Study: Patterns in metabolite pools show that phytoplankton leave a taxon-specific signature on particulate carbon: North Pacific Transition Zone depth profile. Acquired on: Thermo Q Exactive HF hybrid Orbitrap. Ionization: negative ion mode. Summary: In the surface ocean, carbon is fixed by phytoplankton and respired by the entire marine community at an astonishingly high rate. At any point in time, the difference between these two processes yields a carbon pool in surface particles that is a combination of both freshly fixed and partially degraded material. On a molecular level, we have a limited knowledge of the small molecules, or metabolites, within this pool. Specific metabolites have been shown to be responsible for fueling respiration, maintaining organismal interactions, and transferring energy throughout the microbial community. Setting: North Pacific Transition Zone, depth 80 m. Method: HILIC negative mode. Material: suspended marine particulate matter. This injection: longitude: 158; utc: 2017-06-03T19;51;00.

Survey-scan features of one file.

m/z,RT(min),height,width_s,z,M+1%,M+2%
83.024,7.93,1.0e6,10,-,-,-
106.040,7.94,2.1e6,4,-,-,-
107.035,7.94,6.2e5,4,-,-,-
132.056,7.94,4.7e5,4,-,-,-
170.996,7.97,6.2e5,36,-,-,-
60.983,7.99,1.2e6,14,-,-,-
60.870,7.99,6.8e5,10,-,-,-
106.040,8.05,2.4e6,5,-,-,-
132.056,8.06,5.3e5,4,-,-,-
61.017,8.08,1.4e6,9,-,-,-
61.002,8.08,4.4e5,6,-,-,-
258.783,8.14,5.1e5,14,-,-,-
303.682,8.17,3.7e6,59,-,-,-
60.983,8.17,8.9e5,5,-,-,-
167.851,8.18,9.4e5,59,-,-,-
169.849,8.20,1.5e6,56,-,-,-
180.842,8.20,4.8e5,55,-,-,-
394.818,8.20,4.2e5,30,-,-,-
390.822,8.21,8.4e5,21,-,-,-
61.002,8.23,6.1e5,4,-,-,-
392.820,8.24,1.1e6,29,-,-,-
106.040,8.26,3.3e6,6,-,-,-
107.035,8.26,8.1e5,6,-,-,-
61.017,8.26,6.8e5,22,-,-,-
109.040,8.26,5.5e5,11,-,-,-
83.024,8.27,9.1e5,15,-,-,-
132.056,8.27,4.4e5,7,-,-,-
60.870,8.29,6.1e5,7,-,-,-
178.844,8.30,5.8e5,53,-,-,-
60.983,8.33,9.4e5,9,-,-,-
60.967,8.38,1.4e6,12,-,-,-
150.041,8.39,7.6e5,12,-,-,-
260.741,8.41,7.4e5,43,-,-,-
290.007,8.41,5.4e5,32,-,-,-
220.767,8.42,1.1e6,42,-,-,-
61.002,8.49,5.2e5,4,-,-,-
94.980,8.50,2.6e6,41,-,-,-
222.765,8.50,2.6e6,38,-,-,-
224.763,8.53,2.1e6,38,-,-,-
226.761,8.53,5.4e5,39,-,-,-
292.005,8.53,4.6e5,44,-,-,-
266.735,8.55,1.0e6,43,-,-,-
80.916,8.58,1.5e8,33,-,-,-
78.918,8.58,1.2e8,33,-,-,-
107.035,8.59,6.5e5,5,-,-,-
140.919,8.64,1.4e7,40,-,-,-
60.983,8.64,9.9e5,6,-,-,-
142.916,8.65,1.4e7,41,1,1,1
83.024,8.71,9.3e5,11,-,-,-
60.870,8.74,5.7e5,7,-,-,-
262.739,8.82,2.3e6,44,-,-,-
264.737,8.84,2.3e6,44,-,-,-
115.076,8.84,4.3e5,41,-,-,-
60.967,8.85,1.3e6,5,-,-,-
61.017,8.85,1.1e6,13,-,-,-
60.870,8.87,4.5e5,4,-,-,-
301.684,8.88,2.9e6,60,-,-,-
305.680,8.88,1.9e6,59,-,-,-
299.686,8.88,9.7e5,58,-,-,-
60.967,8.88,4.8e5,7,-,-,-
171.847,8.88,4.5e5,57,-,-,-
60.870,8.91,4.9e5,4,-,-,-
74.993,8.94,2.0e6,110,-,-,-
182.825,8.94,6.8e5,13,-,-,-
60.983,8.96,8.9e5,7,-,-,-
337.907,8.96,8.2e5,13,-,-,-
94.980,9.00,2.4e6,17,-,-,-
60.983,9.03,9.1e5,8,-,-,-
259.732,9.03,8.9e5,9,-,-,-
348.870,9.03,5.1e5,12,-,-,-
106.040,9.05,2.3e6,9,-,-,-
257.734,9.05,9.9e5,9,-,-,-
107.035,9.05,6.0e5,5,-,-,-
132.056,9.05,5.1e5,5,-,-,-
346.872,9.06,6.2e5,13,-,-,-
123.901,9.09,1.2e6,18,-,-,-
213.784,9.12,7.3e5,10,-,-,-
125.899,9.12,4.3e5,16,-,-,-
60.967,9.14,7.9e5,9,-,-,-
178.815,9.14,7.9e5,15,-,-,-
176.817,9.14,5.2e5,15,-,-,-
215.781,9.14,5.2e5,10,-,-,-
94.980,9.15,2.1e6,9,-,-,-
60.870,9.18,4.8e5,15,-,-,-
171.831,9.20,7.9e5,27,-,-,-
60.983,9.20,7.7e5,5,-,-,-
169.833,9.21,1.4e6,28,-,-,-
167.836,9.29,1.3e6,29,-,-,-
134.894,9.38,7.3e5,50,-,-,-
60.983,9.38,6.7e5,8,-,-,-
60.870,9.40,4.8e5,5,-,-,-
78.918,9.43,1.3e7,4,-,-,-
178.815,9.43,1.3e6,4,-,-,-
174.839,9.43,9.4e5,11,-,-,-
176.817,9.43,6.6e5,4,-,-,-
172.841,9.43,5.7e5,10,-,-,-
180.812,9.43,5.5e5,5,-,-,-
176.836,9.43,4.5e5,13,-,-,-
110.925,9.46,9.5e5,11,-,-,-
92.959,9.52,9.5e5,25,-,-,-
